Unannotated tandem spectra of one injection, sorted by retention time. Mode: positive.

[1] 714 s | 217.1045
"质荷比","相对强度"
"80.9495","20"
"82.9453","11"
"90.9758","19"
"115.9629","8"
"133.9282","47"
"135.9181","6"
"151.9458","18"
"171.9414","9"
"174.9586","21"
"192.9670","9"
"200.1018","6"
"217.1054","100"

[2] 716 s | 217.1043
"质荷比","相对强度"
"80.9489","11"
"124.0875","6"
"133.9344","33"
"135.9265","12"
"151.9391","32"
"153.9364","9"
"174.9528","18"
"192.9684","8"
"200.9582","9"
"217.1034","100"

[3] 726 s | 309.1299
"质荷比","相对强度"
"97.1087","15"
"154.0533","8"
"176.0662","12"
"197.0429","10"
"203.0199","15"
"204.8848","10"
"211.1066","12"
"268.2884","13"
"274.0995","14"
"278.1743","11"
"305.8823","8"
"307.1947","12"
"307.2390","14"
"309.1284","100"

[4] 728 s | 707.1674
"质荷比","相对强度"
"225.0558","5"
"281.0453","6"
"299.0644","7"
"355.0694","10"
"356.0674","6"
"357.0684","7"
"371.0978","12"
"372.1016","11"
"373.0997","11"
"431.0824","5"
"445.1141","6"
"446.1189","5"
"447.1208","13"
"707.1691","100"

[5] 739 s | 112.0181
"质荷比","相对强度"
"78.9993","9"
"88.0045","42"
"88.0934","9"
"89.0035","52"
"97.0097","100"
"98.0008","11"
"100.0124","38"
"101.0084","27"
"106.0143","10"
"107.0010","11"
"109.0174","10"
"110.0205","8"

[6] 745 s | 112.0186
"质荷比","相对强度"
"79.0003","28"
"79.9989","8"
"88.0054","46"
"89.0028","25"
"93.0013","10"
"97.0105","100"
"98.0110","19"
"100.0133","27"
"101.0113","7"
"106.0154","27"
"107.0050","13"
"107.0166","11"
"109.0199","43"
"110.0155","18"

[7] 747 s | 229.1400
"质荷比","相对强度"
"130.0874","4"
"145.9527","9"
"163.9620","8"
"171.0757","4"
"173.1138","4"
"182.9621","4"
"184.8920","5"
"187.9835","4"
"189.1110","5"
"190.0968","4"
"190.8636","4"
"200.9053","8"
"219.0154","4"
"229.1381","100"

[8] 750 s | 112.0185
"质荷比","相对强度"
"88.0055","81"
"89.0044","16"
"91.0051","12"
"92.0048","5"
"93.9996","9"
"97.0105","100"
"98.0078","42"
"100.0126","58"
"100.1100","5"
"106.0195","16"
"107.0137","13"
"109.0183","60"

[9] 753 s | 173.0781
"质荷比","相对强度"
"90.9811","8"
"104.9981","13"
"117.0603","7"
"130.0520","14"
"130.0883","11"
"132.0790","10"
"133.9274","9"
"151.9337","5"
"153.9630","8"
"173.0793","100"

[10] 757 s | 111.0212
"质荷比","相对强度"
"79.0045","12"
"79.8855","12"
"88.0065","100"
"88.9996","10"
"91.9922","12"
"95.0586","9"
"97.0110","67"
"98.0067","30"
"100.0120","43"
"101.0074","11"
"106.0155","49"
"109.0200","8"

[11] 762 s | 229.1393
"质荷比","相对强度"
"119.9716","4"
"128.9669","4"
"133.9712","2"
"141.9837","3"
"145.9478","4"
"153.1566","2"
"163.9604","8"
"170.0211","3"
"184.8877","12"
"186.9806","4"
"195.1063","4"
"202.8954","3"
"206.0002","4"
"229.1387","100"

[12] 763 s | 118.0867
"质荷比","相对强度"
"115.9628","6"
"118.0864","100"

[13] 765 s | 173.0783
"质荷比","相对强度"
"114.0927","11"
"130.0612","24"
"133.9301","30"
"153.0785","5"
"173.0784","100"

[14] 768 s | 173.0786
"质荷比","相对强度"
"130.0595","20"
"131.0629","7"
"148.9391","7"
"173.0801","100"

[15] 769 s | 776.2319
"质荷比","相对强度"
"149.0441","22"
"223.0625","27"
"225.0446","21"
"266.9992","19"
"281.0491","28"
"285.0099","27"
"299.0603","56"
"355.0708","80"
"359.0298","31"
"371.1021","100"
"372.1024","24"
"373.0966","27"
"429.0886","24"
"445.1109","30"

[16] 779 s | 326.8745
"质荷比","相对强度"
"115.9632","18"
"126.1349","14"
"158.9639","15"
"215.8838","13"
"220.8628","19"
"228.8858","14"
"230.8824","14"
"233.8992","31"
"235.8959","32"
"238.8816","28"
"243.8829","100"
"261.8920","49"
"263.8885","21"
"268.9925","14"

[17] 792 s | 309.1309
"质荷比","相对强度"
"155.0448","12"
"184.8832","7"
"189.8661","8"
"210.1533","8"
"237.1104","15"
"240.9852","13"
"248.2331","7"
"252.8824","8"
"261.2248","13"
"262.7873","11"
"285.9076","9"
"307.1541","12"
"307.1871","9"
"309.1336","100"

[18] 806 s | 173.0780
"质荷比","相对强度"
"90.9772","10"
"127.9519","5"
"130.0598","16"
"133.9189","6"
"173.0797","100"

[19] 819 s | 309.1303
"质荷比","相对强度"
"79.0570","13"
"81.0710","13"
"90.9807","7"
"115.0797","14"
"126.0653","7"
"134.9981","11"
"147.1197","9"
"215.0299","8"
"220.2088","11"
"238.8981","9"
"250.2046","9"
"261.1882","9"
"307.1496","13"
"309.1315","100"

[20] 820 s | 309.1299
"质荷比","相对强度"
"80.9498","8"
"123.1128","8"
"138.9062","13"
"140.9059","11"
"184.0907","7"
"199.8855","8"
"262.8917","7"
"266.8965","9"
"270.2711","12"
"273.2295","11"
"284.8867","9"
"307.0281","11"
"307.2643","18"
"309.1290","100"

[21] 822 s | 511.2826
"质荷比","相对强度"
"90.9784","4"
"142.9383","100"
"144.9316","5"
"144.9470","6"
"463.1924","5"
"508.3432","5"
"509.2413","5"
"511.2835","20"

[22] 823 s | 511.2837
"质荷比","相对强度"
"95.0864","6"
"142.9378","100"
"144.9391","4"
"190.9029","5"
"243.0322","5"
"339.2882","4"
"392.9243","5"
"420.7352","4"
"509.3222","5"
"511.2800","20"

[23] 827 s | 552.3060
"质荷比","相对强度"
"142.9381","100"
"162.9987","5"
"183.2024","5"
"265.1177","6"
"275.2932","4"
"303.2295","6"
"340.9388","6"
"511.2398","11"
"511.2840","68"
"512.2898","15"
"513.2800","8"
"529.2974","23"
"530.2935","5"
"550.6296","9"

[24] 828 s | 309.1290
"质荷比","相对强度"
"80.9500","15"
"82.9453","10"
"83.0081","4"
"90.9759","14"
"123.0441","8"
"140.9025","12"
"182.8678","8"
"240.0819","4"
"243.9395","9"
"262.8170","7"
"265.9558","9"
"307.1426","9"
"307.2680","16"
"309.1310","100"

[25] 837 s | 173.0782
"质荷比","相对强度"
"102.9487","5"
"130.0623","21"
"131.9931","6"
"173.0782","100"

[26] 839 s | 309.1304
"质荷比","相对强度"
"80.9460","9"
"90.9721","7"
"98.9155","8"
"101.0753","7"
"137.1333","10"
"140.9066","14"
"175.0229","9"
"177.0856","10"
"208.1916","9"
"238.8763","7"
"242.8442","11"
"267.0090","12"
"307.1460","8"
"309.1281","100"

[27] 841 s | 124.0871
"质荷比","相对强度"
"83.0582","2"
"124.0871","100"

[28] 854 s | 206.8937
"质荷比","相对强度"
"80.9490","100"
"121.0772","15"
"164.1358","27"
"165.1065","15"
"185.9420","16"
"191.0887","5"

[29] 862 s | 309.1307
"质荷比","相对强度"
"80.9503","14"
"90.9783","14"
"96.9228","10"
"144.0158","11"
"147.1230","7"
"226.1406","8"
"251.0760","8"
"252.1507","10"
"279.0176","8"
"284.8729","12"
"307.0992","8"
"307.1541","12"
"307.1878","15"
"309.1299","100"

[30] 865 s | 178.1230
"质荷比","相对强度"
"119.0514","28"
"121.1033","10"
"141.9848","7"
"142.0776","6"
"153.9354","16"
"178.1195","100"

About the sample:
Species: Mus musculus
Mass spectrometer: maXis
Method: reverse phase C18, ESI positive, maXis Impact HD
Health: NASH, obesity, HCC
Material: feces
Antibiotics: none
Genotype: wild type
Treatment: high-fat diet
Extract: ethanol-water (9:1)
Time: 11 months
Strain: C57Bl/6
Title: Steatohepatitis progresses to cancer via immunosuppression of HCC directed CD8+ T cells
